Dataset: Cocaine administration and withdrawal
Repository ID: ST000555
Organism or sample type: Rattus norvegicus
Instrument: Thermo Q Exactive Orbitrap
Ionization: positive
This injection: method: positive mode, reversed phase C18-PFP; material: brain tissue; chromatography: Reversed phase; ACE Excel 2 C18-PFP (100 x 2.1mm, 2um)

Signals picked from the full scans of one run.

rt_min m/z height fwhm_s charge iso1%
3.63 839.5 3.2e4 5 - -
3.63 951.0 3.1e4 4 - -
3.64 913.7 1.0e5 3 - -
3.64 905.6 9.4e4 2 1 45
3.64 745.6 7.4e4 3 1 35
3.64 824.0 7.3e4 2 - -
3.64 861.7 6.9e4 3 - -
3.64 928.5 6.1e4 3 - -
3.64 377.3 5.7e4 2 - -
3.64 896.7 5.3e4 5 - -
3.64 915.8 4.8e4 2 1 71
3.64 923.5 4.2e4 3 1 75
3.64 876.4 3.9e4 4 - -
3.64 971.9 3.1e4 3 - -
3.64 914.1 1.4e5 3 - -
3.64 891.6 8.6e4 4 - -
3.64 162.0 6.8e4 12 - -
3.64 174.2 5.2e4 3 - -
3.64 892.3 4.6e4 4 - -
3.64 952.4 4.1e4 3 - -
3.64 518.4 3.8e4 3 - -
3.64 875.5 3.3e4 4 - -
3.64 951.5 3.1e4 5 - -
3.65 861.0 7.4e4 3 - -
3.65 844.2 4.0e4 3 - -
3.66 207.0 3.7e4 11 - -
3.66 273.2 3.5e4 6 - -
3.66 394.3 5.7e4 2 - -
3.66 897.7 4.9e4 4 - -
3.66 176.1 3.2e4 11 - -
3.67 668.9 4.8e4 4 1 34
3.67 730.5 4.3e4 3 1 56
3.67 460.5 4.0e4 3 - -
3.67 797.5 4.0e4 3 1 63
3.67 362.2 3.8e4 2 - -
3.67 235.2 3.3e4 4 - -
3.67 855.0 3.2e4 4 - -
3.68 392.8 9.9e4 2 - -
3.68 460.2 6.2e4 2 - -
3.68 384.3 4.8e4 2 - -
